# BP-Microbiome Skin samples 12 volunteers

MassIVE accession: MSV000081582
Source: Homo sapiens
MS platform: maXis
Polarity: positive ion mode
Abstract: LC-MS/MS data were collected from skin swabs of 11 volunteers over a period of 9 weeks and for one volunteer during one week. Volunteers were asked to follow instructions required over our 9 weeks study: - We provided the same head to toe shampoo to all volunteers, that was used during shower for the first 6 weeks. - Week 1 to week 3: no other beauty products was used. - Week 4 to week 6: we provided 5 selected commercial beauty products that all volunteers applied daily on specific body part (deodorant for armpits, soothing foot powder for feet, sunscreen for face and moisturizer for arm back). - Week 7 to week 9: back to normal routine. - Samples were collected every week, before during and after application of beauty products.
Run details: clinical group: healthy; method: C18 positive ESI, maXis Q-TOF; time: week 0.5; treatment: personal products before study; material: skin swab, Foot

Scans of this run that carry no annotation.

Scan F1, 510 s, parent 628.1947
mz <- c(157.1475, 223.0707, 226.0407, 285.0121, 355.0735, 356.0805, 357.0620, 359.0280, 361.7591, 371.1003, 372.0981, 373.0914, 383.4065, 437.3824, 446.1269, 498.3761, 611.4802, 626.4758)
int <- c(38, 58, 62, 76, 100, 45, 43, 34, 37, 40, 67, 65, 34, 34, 49, 38, 36, 52)

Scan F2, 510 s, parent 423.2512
mz <- c(179.0002, 183.0455, 188.0633, 189.0078, 191.0203, 195.0738, 207.0327, 211.0855, 213.0192, 243.1675, 303.8362, 341.2107, 360.2068, 377.2148, 395.2351, 397.2280, 400.2427, 402.2336)
int <- c(35, 36, 40, 62, 35, 39, 43, 40, 37, 40, 43, 38, 40, 100, 57, 42, 56, 44)

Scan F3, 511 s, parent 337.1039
mz <- c(139.1134, 163.0813, 190.9065, 191.1208, 202.8831, 220.8749, 337.1054)
int <- c(70, 100, 55, 51, 77, 54, 69)

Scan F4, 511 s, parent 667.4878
mz <- c(109.0622, 155.0215, 226.9413, 228.2087, 239.1234, 245.1322, 251.1335, 286.0372, 298.6743, 411.8966, 415.3655, 443.7957, 645.7556, 649.4689, 664.4542, 664.5515, 667.4799, 667.4915)
int <- c(57, 49, 47, 72, 49, 57, 53, 38, 50, 50, 48, 51, 52, 39, 62, 50, 100, 79)

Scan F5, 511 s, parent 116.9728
mz <- c(75.0279)
int <- c(100)

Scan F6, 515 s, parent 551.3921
mz <- c(133.0869, 177.8780, 177.9867, 184.8870, 200.0219, 214.1579, 231.1278, 324.3343, 337.1063, 417.7469, 441.9922, 513.4032, 516.3939, 540.8960, 540.9105, 540.9197, 541.9924, 551.3918)
int <- c(37, 36, 30, 29, 32, 34, 30, 40, 40, 45, 35, 32, 31, 29, 28, 32, 33, 100)

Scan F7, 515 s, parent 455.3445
mz <- c(95.0856, 138.1349, 140.9033, 154.0625, 184.8816, 187.1455, 191.1811, 201.1678, 227.1826, 247.0795, 284.8246, 321.8259, 332.8312, 388.1031, 414.7658, 435.3513, 452.3291, 453.4799)
int <- c(65, 76, 63, 65, 62, 75, 69, 100, 91, 63, 94, 63, 85, 62, 65, 63, 66, 65)

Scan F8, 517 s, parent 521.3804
mz <- c(90.9844, 109.1042, 117.0903, 135.0011, 166.0882, 227.1979, 267.1259, 278.2440, 322.2401, 327.7700, 381.3631, 472.7350, 502.7795, 505.7079, 508.3310, 519.3571, 519.3940, 521.3823)
int <- c(50, 49, 35, 45, 43, 41, 46, 40, 43, 35, 39, 43, 33, 51, 39, 33, 34, 100)

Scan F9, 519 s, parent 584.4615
mz <- c(99.0439, 133.0839, 154.0380, 194.1006, 211.0971, 215.0202, 275.1620, 289.1863, 293.1824, 296.2916, 399.1985, 432.8420, 514.7156, 533.4329, 543.3177, 581.2788, 582.4684, 584.4631)
int <- c(42, 57, 39, 53, 48, 60, 43, 45, 41, 48, 47, 40, 40, 43, 42, 39, 100, 72)

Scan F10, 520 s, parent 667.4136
mz <- c(90.9768, 158.9369, 184.9115, 185.0872, 227.2052, 277.0580, 332.8460, 397.3654, 493.3914, 497.3647, 599.4273, 600.4198, 601.4295, 612.4117, 634.4293, 664.5948, 665.4619, 665.5735)
int <- c(22, 26, 21, 30, 22, 21, 23, 21, 24, 26, 100, 45, 34, 21, 25, 34, 22, 21)

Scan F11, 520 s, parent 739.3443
mz <- c(147.0213, 176.1431, 231.1341, 271.2484, 301.1393, 308.2633, 327.2266, 407.7193, 451.0324, 493.8331, 590.2708, 599.4269, 600.4245, 666.8289, 693.4185, 701.4246, 737.4565, 737.5267)
int <- c(35, 44, 33, 29, 31, 42, 31, 45, 32, 34, 31, 100, 36, 29, 31, 30, 32, 40)

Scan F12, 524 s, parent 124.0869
mz <- c(100.0891, 124.0865)
int <- c(5, 100)
